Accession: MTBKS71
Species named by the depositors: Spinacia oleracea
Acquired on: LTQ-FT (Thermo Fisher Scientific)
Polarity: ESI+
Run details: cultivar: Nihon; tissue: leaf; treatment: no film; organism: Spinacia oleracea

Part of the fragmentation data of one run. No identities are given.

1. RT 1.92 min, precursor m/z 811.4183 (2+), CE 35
736.5507:100 680.0541:70 666.0771:24 1164.4294:21 737.4379:17 1165.4128:14 723.0755:12 1221.4681:12 788.4670:10 722.3466:10 680.9756:9 787.7921:9 1222.4857:8 793.2507:8 1065.3665:8 727.6550:7 1066.4672:5 1166.4584:5 994.4001:5 793.9850:4 666.9288:4 728.3248:3 1223.5195:3 308.2778:3 995.3953:3

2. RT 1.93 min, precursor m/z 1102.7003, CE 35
666.2759:100 665.2181:73 1044.4331:38 1084.5172:38 486.2735:22 648.2001:21 647.2614:15 485.2430:14 608.2750:11 989.4979:8 487.2147:8 607.2609:7 892.5496:7 339.2899:7 746.3197:6 971.3552:6 537.2050:6 505.3118:5 893.5231:5 373.1828:5 859.8468:4 1043.2478:4 504.2082:4 632.3035:4 372.1612:3

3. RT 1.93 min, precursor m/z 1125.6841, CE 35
1067.5344:100 1066.4553:39 1107.6130:24 1106.7855:10 1068.5116:8 996.4702:7 1039.5833:5 995.5171:4 1038.4905:3

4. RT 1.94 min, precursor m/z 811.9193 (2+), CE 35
736.7294:100 737.4539:69 680.1406:64 680.9210:58 666.2429:28 1165.4275:25 722.7657:20 788.6121:20 793.5951:16 1166.4977:15 1222.5331:15 723.6201:12 1066.3698:11 667.0093:11 1164.4818:10 1223.4387:9 727.7681:9 728.5474:7 1067.4109:6 995.3560:6 794.5237:6 1221.5842:5 1065.3269:5 671.6376:5 789.5456:4 994.3334:3 996.4061:3 308.2342:3

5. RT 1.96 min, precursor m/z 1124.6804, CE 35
1066.5630:100 1065.6854:35 1106.6073:27 995.5415:10 1067.5444:8 1038.5951:6 1105.7117:6 994.4944:4 1096.5851:4 864.4078:3

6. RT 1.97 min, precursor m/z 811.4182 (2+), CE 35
736.5447:100 680.0335:66 666.0522:23 1164.4346:18 722.5875:16 1165.4618:13 737.4078:13 1221.4177:10 680.9462:10 1065.3805:10 788.4916:9 793.1098:8 787.7884:8 1222.4539:8 727.6432:6 1166.4385:5 1066.3632:5 994.3789:5 723.4800:5 666.9144:4 793.9686:4 1223.4683:3 308.1411:3

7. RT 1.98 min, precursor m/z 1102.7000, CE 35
666.2928:100 665.2139:75 1084.4399:44 1044.2799:34 648.3550:22 486.2718:18 647.4857:17 485.3571:14 607.3373:14 608.2812:14 339.1712:12 892.1620:10 893.4076:8 392.1351:7 487.2406:6 391.1653:5 536.3907:4 633.0460:4 599.3096:4 763.5037:4 514.1808:4 504.5590:4 505.3141:4 875.4011:4

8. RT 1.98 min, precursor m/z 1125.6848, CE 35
1067.5839:100 1107.5797:30 1066.8098:20 1068.5936:9 996.5134:9 1039.6223:6 865.5358:4 1097.7007:3 1108.6859:3

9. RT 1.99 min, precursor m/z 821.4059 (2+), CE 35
668.3563:100 803.7490:80 804.4821:73 1226.3103:61 1169.4119:60 1227.4277:51 1246.5066:51 1133.3234:45 701.8896:41 478.3874:40 962.3969:39 682.8746:39 677.1987:38 1170.4982:37 798.9858:37 673.8542:35 682.1354:35 577.2650:33 647.7662:30 659.7582:29 1070.3940:28 1363.5477:26 669.3228:25 739.0170:25 648.4014:24 583.4164:24 622.8575:22 680.5568:22

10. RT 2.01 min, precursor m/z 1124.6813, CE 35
1066.5405:100 1065.5426:64 1106.5823:26 1105.6077:15 995.4895:8 1067.5394:6 1038.5726:6 994.4904:5 1037.6021:3 1096.6372:3 863.5376:3

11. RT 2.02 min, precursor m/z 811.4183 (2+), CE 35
736.5558:100 680.0822:77 737.4053:30 666.0592:29 1164.4197:20 722.6393:18 1165.4717:16 680.9661:13 788.4979:12 1221.4253:11 1065.4108:11 1222.4517:10 793.1517:8 1066.4097:8 787.7849:6 727.6798:6 666.9462:6 723.4094:5 794.0308:5 1166.4954:5 308.0933:4 1223.4714:4 994.3350:4 671.5260:4 728.4572:4

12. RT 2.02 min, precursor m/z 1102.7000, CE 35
666.2212:100 665.2389:76 1084.4761:39 1044.4646:33 648.3420:27 486.2050:24 647.1390:18 485.2499:14 607.2980:12 339.1348:9 989.2839:8 608.2734:8 487.0166:8 892.3417:7 893.3525:7 505.3228:6 971.4648:6 536.3010:5 504.2662:5 599.2753:4 834.3654:4 340.2374:4 1043.4866:3 746.4419:3
